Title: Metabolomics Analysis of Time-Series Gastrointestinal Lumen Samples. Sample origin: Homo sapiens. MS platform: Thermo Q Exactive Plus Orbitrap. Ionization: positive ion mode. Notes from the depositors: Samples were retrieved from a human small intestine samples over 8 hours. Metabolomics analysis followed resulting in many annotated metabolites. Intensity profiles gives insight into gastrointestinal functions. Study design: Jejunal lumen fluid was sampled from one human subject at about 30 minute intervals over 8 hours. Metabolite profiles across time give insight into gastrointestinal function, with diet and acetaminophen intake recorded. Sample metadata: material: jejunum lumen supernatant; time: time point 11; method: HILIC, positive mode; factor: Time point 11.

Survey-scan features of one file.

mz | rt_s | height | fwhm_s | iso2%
423.2038 | 371 | 8.4e5 | 3 | -
376.2355 | 371 | 8.2e5 | 2 | 10
168.0660 | 371 | 7.9e5 | 4 | -
222.1132 | 371 | 7.7e5 | 7 | -
159.0920 | 371 | 6.1e5 | 3 | -
635.3577 | 371 | 5.7e5 | 2 | -
340.1634 | 371 | 4.9e5 | 3 | -
106.0864 | 371 | 4.6e5 | 3 | -
334.2135 | 371 | 4.4e5 | 3 | -
446.3125 | 371 | 9.7e5 | 3 | -
126.0666 | 371 | 4.7e5 | 3 | -
265.1778 | 372 | 7.2e5 | 14 | -
362.2084 | 372 | 7.0e5 | 10 | -
441.2244 | 372 | 5.7e5 | 5 | -
106.0866 | 373 | 1.6e6 | 3 | -
309.1818 | 373 | 9.6e5 | 4 | -
154.0867 | 373 | 6.9e5 | 5 | -
357.1820 | 373 | 6.0e5 | 3 | -
118.0655 | 373 | 2.7e6 | 3 | -
118.0865 | 373 | 8.4e5 | 9 | -
214.1060 | 373 | 5.2e5 | 10 | -
414.3015 | 374 | 2.0e6 | 3 | -
235.1295 | 374 | 1.0e6 | 3 | -
289.2243 | 374 | 9.8e5 | 3 | -
214.1016 | 374 | 9.1e5 | 28 | -
61.2953 | 374 | 8.8e5 | 3 | -
482.3125 | 374 | 6.7e5 | 3 | -
88.1123 | 374 | 6.1e5 | 4 | -
61.2963 | 374 | 6.1e5 | 3 | -
246.1839 | 374 | 6.1e5 | 3 | -
214.0352 | 374 | 6.0e5 | 3 | -
464.3017 | 374 | 4.4e5 | 3 | -
74.0966 | 374 | 2.7e6 | 5 | -
122.0967 | 374 | 2.3e6 | 3 | -
611.3456 | 374 | 1.9e6 | 3 | -
86.0966 | 374 | 1.9e6 | 3 | -
303.2399 | 374 | 1.7e6 | 4 | -
509.3348 | 374 | 1.3e6 | 2 | -
267.1687 | 374 | 6.6e5 | 3 | -
512.2688 | 374 | 6.0e5 | 3 | -
224.1287 | 375 | 2.4e6 | 3 | -
780.4309 | 375 | 1.1e6 | 2 | -
60.0447 | 375 | 9.7e5 | 13 | -
160.0972 | 375 | 7.0e5 | 2 | -
435.2611 | 375 | 5.6e5 | 3 | -
199.1083 | 375 | 4.3e5 | 3 | -
654.3515 | 375 | 1.6e6 | 2 | -
120.0810 | 375 | 7.0e5 | 4 | -
111.0920 | 375 | 6.6e5 | 25 | -
139.1233 | 375 | 4.3e5 | 24 | -
730.4652 | 376 | 2.3e6 | 2 | 12
488.2998 | 376 | 8.9e5 | 3 | -
132.1134 | 376 | 8.5e5 | 2 | -
504.2732 | 376 | 5.1e5 | 2 | -
344.2076 | 376 | 4.8e5 | 2 | -
118.0654 | 376 | 2.9e6 | 10 | -
121.0844 | 377 | 7.3e5 | 3 | -
485.2686 | 377 | 6.9e5 | 2 | -
467.1370 | 377 | 6.2e5 | 3 | -
107.8227 | 377 | 4.4e5 | 3 | -
337.2533 | 377 | 2.9e6 | 4 | -
120.8335 | 377 | 2.5e6 | 3 | -
105.0701 | 377 | 2.5e6 | 3 | -
112.0743 | 377 | 2.1e6 | 3 | -
116.8277 | 377 | 2.1e6 | 3 | -
209.1330 | 377 | 2.0e6 | 3 | -
142.0781 | 377 | 2.0e6 | 3 | -
119.0858 | 377 | 1.8e6 | 3 | -
143.0859 | 377 | 1.8e6 | 3 | -
120.8363 | 377 | 1.6e6 | 3 | -
112.0768 | 377 | 1.5e6 | 3 | -
107.5717 | 377 | 1.5e6 | 3 | -
115.0545 | 377 | 1.4e6 | 3 | -
116.8304 | 377 | 1.4e6 | 3 | -
131.0858 | 377 | 1.2e6 | 3 | -
165.0702 | 377 | 1.1e6 | 2 | -
153.0701 | 377 | 9.8e5 | 2 | -
159.1172 | 377 | 9.0e5 | 3 | -
199.1487 | 377 | 6.6e5 | 3 | -
167.0859 | 377 | 6.6e5 | 3 | -
181.1016 | 377 | 6.1e5 | 3 | -
93.0701 | 377 | 6.0e5 | 3 | -
107.0858 | 377 | 6.0e5 | 3 | -
185.1330 | 377 | 5.9e5 | 3 | -
304.1757 | 377 | 5.8e5 | 5 | -
79.0543 | 377 | 5.7e5 | 3 | -
112.3253 | 377 | 5.3e5 | 3 | -
103.0693 | 377 | 5.2e5 | 3 | -
469.1103 | 377 | 4.7e5 | 4 | -
141.0702 | 377 | 2.1e6 | 3 | -
129.0701 | 377 | 1.8e6 | 3 | -
157.1016 | 377 | 1.7e6 | 3 | -
155.0859 | 377 | 1.6e6 | 3 | -
169.1016 | 377 | 1.4e6 | 3 | -
145.1016 | 377 | 1.1e6 | 3 | -
107.5741 | 377 | 1.1e6 | 3 | -
171.1172 | 377 | 9.7e5 | 3 | -
227.1437 | 377 | 9.5e5 | 3 | -
117.0701 | 377 | 9.4e5 | 3 | -
561.3579 | 377 | 7.9e5 | 4 | -
156.0937 | 377 | 7.0e5 | 3 | -
183.1174 | 378 | 1.2e6 | 3 | -
133.3323 | 378 | 1.0e6 | 3 | -
179.0859 | 378 | 8.3e5 | 3 | -
133.1015 | 378 | 6.8e5 | 3 | -
536.3267 | 378 | 2.2e6 | 3 | -
133.3290 | 378 | 1.8e6 | 3 | -
747.3846 | 378 | 1.2e6 | 3 | -
533.1021 | 378 | 5.7e5 | 1 | -
133.5801 | 378 | 4.8e5 | 2 | -
77.0387 | 379 | 1.7e6 | 2 | -
196.1338 | 379 | 6.2e5 | 5 | -
235.1198 | 379 | 4.3e5 | 2 | -
617.3678 | 380 | 1.2e6 | 3 | -
216.0951 | 380 | 7.7e5 | 60 | -
194.1180 | 380 | 4.3e5 | 4 | -
258.1457 | 380 | 9.5e5 | 2 | -
288.1239 | 380 | 6.6e5 | 3 | -
415.2923 | 380 | 1.1e6 | 3 | -
445.3035 | 381 | 7.6e5 | 2 | -
807.5496 | 381 | 5.2e5 | 6 | -
293.1616 | 381 | 1.4e6 | 2 | -
144.9825 | 381 | 1.3e6 | 6 | -
531.3109 | 381 | 1.3e6 | 2 | -
483.2539 | 381 | 1.1e6 | 2 | -
504.2736 | 381 | 5.0e5 | 4 | -
291.1712 | 381 | 4.8e5 | 3 | -
222.1132 | 381 | 4.4e5 | 4 | -
265.1778 | 382 | 6.3e5 | 17 | -
141.0871 | 382 | 1.6e6 | 3 | -
137.0714 | 382 | 1.1e6 | 4 | -
488.2996 | 382 | 1.1e6 | 8 | -
369.1190 | 382 | 9.3e5 | 19 | -
783.4920 | 382 | 6.2e5 | 3 | -
210.1132 | 382 | 6.1e5 | 12 | -
318.1821 | 383 | 2.1e6 | 3 | -
122.0967 | 383 | 1.9e6 | 12 | -
214.1023 | 383 | 9.7e5 | 16 | -
490.2080 | 383 | 4.7e5 | 3 | -
240.0873 | 383 | 6.0e5 | 4 | -
173.1402 | 384 | 2.7e6 | 2 | -
449.3379 | 384 | 2.5e6 | 2 | -
433.2456 | 384 | 2.1e6 | 6 | -
214.1471 | 384 | 6.0e5 | 10 | -
481.3284 | 384 | 2.5e6 | 3 | -
427.2926 | 384 | 2.5e6 | 4 | 3
530.2796 | 384 | 1.6e6 | 3 | -
780.4311 | 384 | 1.2e6 | 2 | -
450.3225 | 384 | 8.8e5 | 5 | -
428.2809 | 384 | 5.8e5 | 2 | -
410.2701 | 384 | 5.8e5 | 2 | -
330.2395 | 384 | 5.1e5 | 3 | -
846.4891 | 384 | 4.8e5 | 2 | -
423.7483 | 385 | 1.7e6 | 2 | -
446.2911 | 385 | 1.4e6 | 3 | -
389.2193 | 385 | 8.8e5 | 2 | -
509.3597 | 385 | 7.9e5 | 3 | -
177.0551 | 385 | 6.2e5 | 18 | -
200.1036 | 385 | 5.4e5 | 5 | -
167.0819 | 385 | 5.3e5 | 4 | -
83.0605 | 385 | 1.5e6 | 7 | -
263.1034 | 385 | 1.5e6 | 5 | -
137.0462 | 385 | 1.5e6 | 2 | -
214.0348 | 385 | 6.8e5 | 3 | -
77.0387 | 386 | 1.6e6 | 24 | -
209.1289 | 386 | 5.9e5 | 4 | -
563.3377 | 386 | 4.9e5 | 2 | -
459.2536 | 386 | 4.6e5 | 2 | -
165.1027 | 386 | 9.0e5 | 4 | -
269.0888 | 387 | 9.8e5 | 3 | -
519.3113 | 387 | 6.0e5 | 2 | -
758.2792 | 387 | 4.9e5 | 3 | -
83.0605 | 387 | 1.5e6 | 2 | -
521.0939 | 387 | 7.1e5 | 3 | -
781.2712 | 387 | 5.1e5 | 2 | -
88.0759 | 388 | 2.5e6 | 3 | -
516.3006 | 388 | 4.5e5 | 3 | -
464.2843 | 388 | 1.5e6 | 2 | -
482.2950 | 388 | 7.8e5 | 2 | -
243.1710 | 388 | 5.3e5 | 4 | -
728.4531 | 388 | 4.5e5 | 3 | -
500.3055 | 388 | 4.3e5 | 2 | -
478.1935 | 389 | 4.9e5 | 3 | -
83.0606 | 389 | 1.4e6 | 16 | -
144.9825 | 389 | 1.3e6 | 26 | 44
350.2084 | 389 | 1.1e6 | 3 | -
303.1713 | 389 | 9.8e5 | 3 | -
113.1076 | 389 | 8.1e5 | 11 | -
76.0759 | 389 | 6.7e5 | 3 | -
88.1123 | 389 | 6.2e5 | 22 | -
222.1131 | 390 | 1.4e6 | 3 | -
111.0920 | 390 | 1.2e6 | 12 | -
218.1393 | 391 | 2.5e6 | 3 | -
473.2772 | 391 | 1.1e6 | 12 | -
352.3330 | 391 | 5.5e5 | 2 | -
214.1442 | 391 | 4.6e5 | 9 | -
118.0654 | 392 | 2.4e6 | 5 | -
122.0967 | 392 | 1.5e6 | 5 | -
574.2146 | 392 | 1.3e6 | 2 | -
232.0974 | 392 | 1.2e6 | 3 | -
763.3208 | 392 | 8.3e5 | 3 | -
489.1856 | 392 | 5.1e5 | 3 | -
414.1769 | 392 | 5.1e5 | 18 | -
332.2078 | 392 | 4.9e5 | 3 | -
512.2618 | 392 | 4.4e5 | 3 | -
579.1701 | 392 | 4.3e5 | 2 | -
60.0447 | 392 | 6.3e5 | 12 | -
335.0681 | 392 | 5.7e5 | 3 | -
357.1238 | 392 | 5.0e5 | 3 | -
371.1394 | 392 | 4.3e5 | 3 | -
111.0919 | 393 | 1.4e6 | 3 | -
480.2353 | 393 | 9.8e5 | 3 | -
464.1927 | 393 | 9.2e5 | 3 | -
427.2087 | 394 | 2.6e6 | 6 | -
336.1385 | 394 | 2.2e6 | 2 | 5
212.0925 | 394 | 1.7e6 | 3 | -
765.3359 | 394 | 1.3e6 | 5 | -
214.0323 | 394 | 5.8e5 | 8 | -
182.0817 | 395 | 2.2e6 | 6 | -
343.2640 | 395 | 7.6e5 | 2 | -
521.1748 | 395 | 6.6e5 | 2 | -
182.1182 | 395 | 6.0e5 | 4 | -
305.1287 | 395 | 5.3e5 | 3 | -
214.1505 | 395 | 4.5e5 | 5 | -
342.2397 | 395 | 1.6e6 | 5 | -
343.1664 | 395 | 4.5e5 | 3 | -
118.0654 | 396 | 2.4e6 | 7 | -
305.1864 | 396 | 5.5e5 | 2 | -
522.2840 | 396 | 8.9e5 | 2 | -
584.3447 | 397 | 2.0e6 | 2 | 7
224.1287 | 397 | 1.1e6 | 6 | -
251.1397 | 397 | 1.0e6 | 2 | -
498.2840 | 397 | 7.1e5 | 2 | -
248.0925 | 397 | 1.9e6 | 3 | -
180.1023 | 397 | 1.7e6 | 6 | -
441.2244 | 397 | 4.4e5 | 3 | -
214.1023 | 398 | 9.2e5 | 66 | -
279.1711 | 398 | 9.5e5 | 8 | -
630.4228 | 398 | 9.4e5 | 3 | 9
478.1931 | 398 | 7.8e5 | 3 | -
313.1555 | 398 | 7.8e5 | 3 | -
170.0816 | 398 | 6.9e5 | 4 | -
214.1482 | 398 | 5.5e5 | 7 | -
544.3067 | 398 | 5.1e5 | 3 | -
598.3227 | 399 | 7.4e5 | 4 | 14
455.1170 | 399 | 4.6e5 | 3 | -
601.3361 | 399 | 4.3e5 | 2 | -
118.0865 | 399 | 1.4e6 | 8 | -
167.0740 | 399 | 1.3e6 | 3 | -
113.1076 | 399 | 1.1e6 | 9 | -
152.0571 | 400 | 3.1e6 | 3 | -
145.1339 | 400 | 2.3e6 | 3 | -
268.1048 | 400 | 1.8e6 | 3 | -
168.1023 | 400 | 1.0e6 | 3 | -
442.2670 | 400 | 2.8e6 | 4 | 4
88.0759 | 400 | 2.6e6 | 3 | -
122.0967 | 400 | 1.2e6 | 3 | -
214.0805 | 400 | 9.9e5 | 12 | -
214.0323 | 400 | 5.1e5 | 7 | -
209.1037 | 400 | 5.0e5 | 2 | -
146.1179 | 401 | 2.0e6 | 3 | -
665.3788 | 401 | 1.8e6 | 3 | 9
194.0818 | 401 | 1.2e6 | 3 | -
308.1724 | 401 | 4.9e5 | 3 | -
891.3318 | 401 | 4.3e5 | 3 | -
524.3078 | 402 | 6.2e5 | 3 | -
214.1453 | 402 | 4.7e5 | 7 | -
555.2943 | 402 | 1.1e6 | 2 | -
573.3047 | 402 | 1.1e6 | 2 | -
237.0876 | 403 | 2.4e6 | 4 | -
542.2908 | 403 | 8.8e5 | 3 | -
150.1129 | 403 | 6.1e5 | 3 | -
413.2768 | 403 | 3.1e6 | 4 | 3
102.1280 | 403 | 1.0e6 | 25 | -
435.2588 | 403 | 6.7e5 | 4 | -
475.1722 | 403 | 4.4e5 | 3 | -
88.0759 | 404 | 2.4e6 | 3 | -
406.1142 | 404 | 5.0e5 | 3 | -
118.0654 | 404 | 2.3e6 | 8 | -
482.2946 | 404 | 7.1e5 | 2 | -
464.2840 | 404 | 5.7e5 | 2 | -
230.1869 | 405 | 1.8e6 | 3 | -
77.0388 | 405 | 1.2e6 | 2 | -
243.1709 | 405 | 4.9e5 | 5 | -
171.1132 | 405 | 6.9e5 | 3 | -
83.0605 | 406 | 9.2e5 | 1 | -
496.3280 | 406 | 1.1e6 | 2 | -
102.1280 | 406 | 9.7e5 | 3 | -
302.2082 | 406 | 9.5e5 | 2 | -
304.1665 | 407 | 5.5e5 | 3 | -
329.1505 | 407 | 1.6e6 | 4 | -
83.0606 | 407 | 8.6e5 | 4 | -
276.1237 | 407 | 5.6e5 | 5 | -
72.0810 | 407 | 4.8e5 | 28 | -
118.0865 | 408 | 1.8e6 | 9 | -
139.1233 | 408 | 1.5e6 | 21 | -
450.1771 | 408 | 1.1e6 | 2 | -
580.3356 | 408 | 6.7e5 | 3 | -
517.2784 | 408 | 4.8e5 | 4 | -
461.3348 | 408 | 5.0e5 | 3 | -
427.2087 | 409 | 8.0e5 | 3 | -
263.1434 | 409 | 8.0e5 | 3 | -
88.0759 | 409 | 2.5e6 | 3 | -
464.2842 | 409 | 1.7e6 | 2 | -
72.0809 | 409 | 5.6e5 | 3 | -
482.2950 | 409 | 4.6e5 | 2 | -
696.4813 | 409 | 4.4e5 | 2 | -
160.1336 | 410 | 1.1e6 | 6 | -
504.2088 | 410 | 8.0e5 | 3 | -
532.2405 | 410 | 5.6e5 | 3 | -
789.4525 | 410 | 5.4e5 | 2 | -
511.3757 | 410 | 5.1e5 | 5 | -
515.7909 | 410 | 4.3e5 | 3 | -
368.1615 | 410 | 7.6e5 | 3 | -
498.3298 | 410 | 7.0e5 | 3 | -
217.0978 | 410 | 5.7e5 | 3 | -
257.2271 | 410 | 4.4e5 | 3 | -
627.3871 | 411 | 1.3e6 | 3 | 8
174.1130 | 411 | 9.2e5 | 6 | -
448.3070 | 411 | 8.5e5 | 4 | -
610.3603 | 411 | 7.6e5 | 3 | -
632.3425 | 411 | 7.2e5 | 3 | -
214.0331 | 411 | 5.5e5 | 7 | -
113.1076 | 411 | 1.6e6 | 13 | -
83.0606 | 411 | 7.4e5 | 5 | -
513.3008 | 412 | 2.3e6 | 3 | -
118.0865 | 412 | 2.0e6 | 3 | -
414.1768 | 412 | 1.4e6 | 2 | -
102.1280 | 412 | 1.1e6 | 5 | -
655.4187 | 412 | 8.5e5 | 3 | -
257.1140 | 412 | 6.3e5 | 3 | -
413.1565 | 412 | 4.8e5 | 3 | -
393.2242 | 412 | 2.7e6 | 3 | 4
369.1190 | 412 | 1.1e6 | 2 | -
362.2089 | 412 | 6.7e5 | 4 | -
336.1927 | 412 | 5.4e5 | 3 | -
352.1037 | 412 | 4.5e5 | 2 | -
302.2083 | 412 | 4.4e5 | 2 | -
225.1239 | 412 | 4.4e5 | 2 | -
88.0759 | 413 | 2.1e6 | 4 | -
177.0551 | 413 | 9.8e5 | 3 | -
427.2087 | 413 | 5.0e5 | 3 | -
518.2988 | 413 | 4.9e5 | 3 | -
205.0827 | 413 | 4.4e5 | 3 | -
256.0823 | 413 | 1.1e6 | 3 | -
118.0656 | 414 | 1.8e6 | 3 | -
594.3652 | 414 | 4.8e5 | 3 | -
313.1555 | 415 | 6.8e5 | 3 | -
214.1451 | 415 | 4.6e5 | 8 | -
300.1562 | 416 | 1.8e6 | 3 | -
102.1280 | 416 | 1.2e6 | 7 | -
204.1237 | 416 | 5.8e5 | 4 | -
511.2851 | 416 | 4.8e5 | 3 | -
679.3848 | 416 | 4.4e5 | 2 | -
399.1772 | 416 | 2.9e6 | 2 | -
118.0865 | 416 | 2.2e6 | 6 | -
279.1381 | 416 | 1.3e6 | 4 | 3
345.2142 | 416 | 1.3e6 | 2 | -
400.0918 | 416 | 7.1e5 | 2 | -
146.1179 | 416 | 6.3e5 | 3 | -
425.1961 | 416 | 4.7e5 | 3 | -
84.9114 | 416 | 4.6e5 | 4 | -
657.4341 | 417 | 3.0e6 | 2 | 11
352.1625 | 417 | 2.6e6 | 2 | -
606.4242 | 417 | 1.1e6 | 3 | -
414.1769 | 417 | 1.0e6 | 2 | -
511.3756 | 417 | 4.5e5 | 2 | -
88.0759 | 417 | 2.5e6 | 8 | -
328.2239 | 417 | 1.0e6 | 6 | -
276.1587 | 417 | 5.9e5 | 2 | -
728.4494 | 417 | 5.3e5 | 4 | -
330.1920 | 417 | 4.8e5 | 3 | -
874.5083 | 418 | 1.0e6 | 3 | 22
612.3759 | 418 | 2.8e6 | 2 | 8
490.2682 | 418 | 4.6e5 | 2 | -
159.0921 | 419 | 8.5e5 | 3 | -
144.0811 | 419 | 6.4e5 | 3 | -
409.1880 | 419 | 2.5e6 | 3 | -
146.0604 | 419 | 1.0e6 | 3 | -
132.0810 | 419 | 4.5e5 | 4 | -
195.1152 | 420 | 2.8e6 | 2 | -
634.3579 | 420 | 1.8e6 | 4 | 6
77.0387 | 420 | 1.7e6 | 22 | -
777.4551 | 420 | 1.5e6 | 2 | -
196.1217 | 420 | 9.0e5 | 3 | -
194.1088 | 420 | 8.4e5 | 2 | -
227.0798 | 420 | 8.3e5 | 2 | -
417.2381 | 420 | 8.0e5 | 2 | -
461.2155 | 420 | 4.8e5 | 2 | -
519.2582 | 420 | 4.6e5 | 2 | -
465.2354 | 420 | 4.5e5 | 2 | -
79.0544 | 420 | 4.3e5 | 3 | -
65.7834 | 420 | 4.2e5 | 6 | -
302.1508 | 420 | 3.0e6 | 4 | -
131.0495 | 420 | 2.0e6 | 3 | -
149.0601 | 420 | 1.9e6 | 3 | -
114.0916 | 420 | 1.6e6 | 3 | -
525.2721 | 420 | 1.4e6 | 5 | -
107.0494 | 420 | 1.1e6 | 3 | -
167.0835 | 420 | 1.1e6 | 2 | -
